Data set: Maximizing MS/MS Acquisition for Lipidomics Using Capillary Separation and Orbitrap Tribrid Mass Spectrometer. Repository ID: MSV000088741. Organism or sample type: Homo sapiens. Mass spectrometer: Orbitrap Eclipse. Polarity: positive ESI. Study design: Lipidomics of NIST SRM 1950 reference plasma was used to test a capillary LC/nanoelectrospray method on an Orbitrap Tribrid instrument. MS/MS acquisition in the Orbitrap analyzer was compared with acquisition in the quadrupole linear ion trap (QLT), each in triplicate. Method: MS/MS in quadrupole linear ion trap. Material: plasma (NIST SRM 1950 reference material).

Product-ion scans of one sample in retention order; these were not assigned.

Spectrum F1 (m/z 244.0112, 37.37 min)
**Major (above 50% of base peak)** 83.0591,54.9611
**Moderate (15-50%)** 159.9850,73.0161
**Minor (below 15%)** 225.9710,215.9390,198.0171,188.1510,170.0060,157.8641,154.9490,153.0010,141.1060,121.1490,111.9741,96.9990,68.9781,56.9480

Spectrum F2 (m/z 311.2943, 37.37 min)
**Major (above 50% of base peak)** 239.0820,221.0780
**Moderate (15-50%)** 225.0240,73.0341
**Minor (below 15%)** 293.3600,227.0580,209.1400,149.0580,125.0150,123.0980,109.1170,97.0461,85.0610,83.1010,81.0990,71.0290,69.0580,56.9650

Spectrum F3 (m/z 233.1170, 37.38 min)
**Major (above 50% of base peak)** 56.9981
**Moderate (15-50%)** 217.2001,215.0630,205.0651,191.0190,187.1730,177.0140,159.0981,145.1391,131.0800,120.9760,107.0281,93.0130,79.0570,68.9990,58.9620
**Minor (below 15%)** 177.9161,104.9860

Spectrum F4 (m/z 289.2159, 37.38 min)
**Major (above 50% of base peak)** 98.9901
**Moderate (15-50%)** 270.9781,173.1400,163.0851,148.9800,120.9641,95.1060,85.0450,81.1051
**Minor (below 15%)** 225.0321,175.1670,144.9420,134.8370,119.0200,109.0651,105.1420,97.0580,56.9410

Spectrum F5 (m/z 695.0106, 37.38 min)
**Major (above 50% of base peak)** 298.9901,295.1400,239.1071,225.0270
**Moderate (15-50%)** 555.9781,369.1230,221.1190,166.9950,149.0291
**Minor (below 15%)** 587.9370,513.7471,472.0251,444.7980,354.9010,313.0740,298.3520,281.1890,226.9440

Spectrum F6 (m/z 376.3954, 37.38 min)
**Major (above 50% of base peak)** 161.0110,149.0551,147.0351,123.1190,109.0270,95.0180
**Moderate (15-50%)** 341.3490,285.1581,243.2390,226.2091,205.1370,134.9230,121.0381,99.0831,83.0460,80.9851,74.0220,57.0640

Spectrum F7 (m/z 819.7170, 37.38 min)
**Major (above 50% of base peak)** 184.0500
**Moderate (15-50%)** 760.5891,522.3250,521.5410,185.0831
**Minor (below 15%)** 801.6810,700.8931,636.5740,602.4611,601.9070,601.4420,600.5790,548.4530,520.4171,492.2760,473.1790,86.1140,83.0450

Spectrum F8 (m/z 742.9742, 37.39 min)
**Major (above 50% of base peak)** 619.8300,537.9570,510.8510,495.7650,184.0500
**Moderate (15-50%)** 577.7750,524.7711,482.8350,468.7490,453.7660,411.6940,398.8531
**Minor (below 15%)** 700.8120,509.7760,494.7580,483.7731,467.7180,383.8670

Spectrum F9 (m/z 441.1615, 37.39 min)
**Major (above 50% of base peak)** 99.0871
**Moderate (15-50%)** 352.1190
**Minor (below 15%)** 398.9820,385.1380,381.2970,370.7840,357.0240,356.6690,315.0610,265.1940,247.1880,199.0030,181.0450,159.0801,135.0531,95.0070,83.0771,69.0170

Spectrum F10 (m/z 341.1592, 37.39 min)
**Major (above 50% of base peak)** 98.9960,90.9771,73.0141
**Moderate (15-50%)** 325.0410,56.9271
**Minor (below 15%)** 285.1801,269.1230,109.0000,97.1050,95.0371,85.0300,83.0560,81.0011,74.9670,70.9600,69.0970,67.0490,54.9520

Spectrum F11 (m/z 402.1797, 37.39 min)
**Major (above 50% of base peak)** 296.0830,226.0890,98.9530
**Moderate (15-50%)** 314.1570,300.1610,240.0840,239.0780,225.0641,222.0840,221.0850,171.1370,166.9550,100.0270
**Minor (below 15%)** 295.0480,227.0400,168.0470,148.9510,129.0330

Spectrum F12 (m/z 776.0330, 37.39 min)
**Major (above 50% of base peak)** 581.9471,513.9450,471.8850,429.8271
**Moderate (15-50%)** 718.8911,609.1300,594.7640,580.8760,545.6931,529.8670,517.7800,512.7890,498.9980,486.8071,482.9011,470.7721,428.7421,401.8110

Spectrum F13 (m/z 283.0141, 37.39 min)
**Major (above 50% of base peak)** 142.0800
**Moderate (15-50%)** 88.0400
**Minor (below 15%)** 54.9201

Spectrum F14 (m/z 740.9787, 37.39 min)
**Major (above 50% of base peak)** 184.0210
**Moderate (15-50%)** 617.8881,536.2711,495.7500,493.7910,467.7490,451.8470,185.0800
**Minor (below 15%)** 578.8620,522.8351,508.9100,467.3511,424.9501,423.9331,409.7370,185.9921,109.0900,97.1090

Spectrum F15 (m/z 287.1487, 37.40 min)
**Major (above 50% of base peak)** 98.9120
**Moderate (15-50%)** 268.9440,227.1030,213.1181,161.1581,135.0470,123.0650,119.0491,113.1450,111.0741,97.0751,82.9691,81.0551,68.9710,62.9580
**Minor (below 15%)** 170.9711,109.1280,54.9140

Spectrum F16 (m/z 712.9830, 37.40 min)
**Major (above 50% of base peak)** 507.9020,465.8781,439.4750,438.8500,423.8710,381.6640
**Moderate (15-50%)** 603.1511,576.2550,575.8460,539.9200,534.5240,523.6031,519.0060,480.8761,466.2131,439.8970,423.5050,121.0600

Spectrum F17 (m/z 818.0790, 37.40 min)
**Major (above 50% of base peak)** 600.4990,520.4780,519.5991,184.1170
**Moderate (15-50%)** 599.5540,553.1460,546.3760,519.2890,108.9520,95.0440,81.1050
**Minor (below 15%)** 547.4930,526.8280,522.5230,468.9761,426.7180,263.1460,146.8871

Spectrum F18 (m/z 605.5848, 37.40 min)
**Major (above 50% of base peak)** 571.5740,347.2620,300.2960
**Moderate (15-50%)** 346.3101,299.1380,95.0861
**Minor (below 15%)** 588.4030,570.7051,564.8880,522.6480,475.3031,299.9100,284.7591,140.9721,123.0570,83.0580,81.0300,71.0111

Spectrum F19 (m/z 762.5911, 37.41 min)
**Major (above 50% of base peak)** 184.0661
**Moderate (15-50%)** 185.0211
**Minor (below 15%)** 186.0470,124.9750

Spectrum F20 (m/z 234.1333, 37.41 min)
**Major (above 50% of base peak)** 234.1370,217.0470,173.0390,155.0240,111.1120
**Moderate (15-50%)** 100.9460,54.9130
**Minor (below 15%)** 219.1580,198.9930,188.0640,178.0351,147.0670,129.0570,83.0160,71.0240,68.8990,58.9420,56.9350

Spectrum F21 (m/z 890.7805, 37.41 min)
**Major (above 50% of base peak)** 603.5690,591.5550
**Moderate (15-50%)** 805.5500,622.5670,617.6020,184.0400
**Minor (below 15%)** 783.5690,649.5340,621.5330,601.6281,589.4860,577.9060,577.4951,575.6201,120.9471,109.0850,95.0230,81.0510

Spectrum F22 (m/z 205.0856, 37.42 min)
**Major (above 50% of base peak)** 149.9751
**Moderate (15-50%)** 191.0280,188.1620,177.9850,163.9161,160.0821,148.9060,148.1351,135.0880,134.1051,132.9941,124.0630,122.0370,119.9761,88.1190,68.9280
**Minor (below 15%)** 136.0471,100.0580

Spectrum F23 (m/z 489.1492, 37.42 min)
**Major (above 50% of base peak)** 123.0281,104.9870
**Moderate (15-50%)** 419.2300,418.7760,411.0280,393.1701,377.2810,74.0070
**Minor (below 15%)** 471.3061,446.9860,433.3250,328.3451,327.1760,136.1220,119.1460,94.9580,91.1020,72.9340

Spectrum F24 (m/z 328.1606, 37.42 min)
**Major (above 50% of base peak)** 239.0240,221.0571
**Moderate (15-50%)** 224.9541,99.0190
**Minor (below 15%)** 310.0710,293.2840,268.2821,233.1700,176.1141,152.9500,111.1360,95.0910,90.9651,82.9510,72.9631,71.0820,69.0300,56.9870

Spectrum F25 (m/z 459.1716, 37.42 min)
**Major (above 50% of base peak)** 383.3391,239.0271,225.9580,225.0081,167.0260,158.9950
**Moderate (15-50%)** 300.2100,299.8530,299.0140,296.0230,281.9410,239.9510,222.1060,221.0791,168.0800,149.9260,148.9790,91.0570

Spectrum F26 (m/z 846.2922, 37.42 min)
**Major (above 50% of base peak)** 239.0020,184.0370
**Moderate (15-50%)** 354.9860,299.1770,294.9120,239.8441,225.1581,221.1081,166.9990
**Minor (below 15%)** 511.2640,369.2461,301.0311,297.1060,286.1510,225.9731,222.2330,220.7540,74.0580

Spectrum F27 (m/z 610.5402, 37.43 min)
**Major (above 50% of base peak)** 354.9861,298.9660
**Moderate (15-50%)** 592.6790,575.8280,575.4150,337.2180,313.1371,285.1910,239.0790,220.9670
**Minor (below 15%)** 510.8990,468.8950,339.3751,311.3650,284.8870,148.9300,83.0670,73.0000

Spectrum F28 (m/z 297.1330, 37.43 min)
**Major (above 50% of base peak)** 227.0341
**Moderate (15-50%)** 226.0460,225.0101,91.0011,73.0431,57.0320
**Minor (below 15%)** 283.0681,280.8581,228.8430,133.0251,111.1070,97.1141,95.1020,93.0011,83.0870,81.0060,71.0351,54.9370

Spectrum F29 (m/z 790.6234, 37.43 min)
**Major (above 50% of base peak)** 184.0701
**Moderate (15-50%)** 575.6270,517.5280,493.4250,185.0480
**Minor (below 15%)** 731.4920,573.6080,547.4920,545.5331,521.4120,519.4841,495.4470,491.4370,186.0251,121.1210,109.1240,95.0701,81.0960

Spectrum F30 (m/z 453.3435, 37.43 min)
**Major (above 50% of base peak)** 435.3860
**Moderate (15-50%)** 226.1050,210.2020,209.2580
**Minor (below 15%)** 436.2090,434.9480,417.3631,393.1060,369.0701,355.6610,336.2310,326.2440,228.0630,227.1660,123.1070,100.0991,97.0941,68.9450
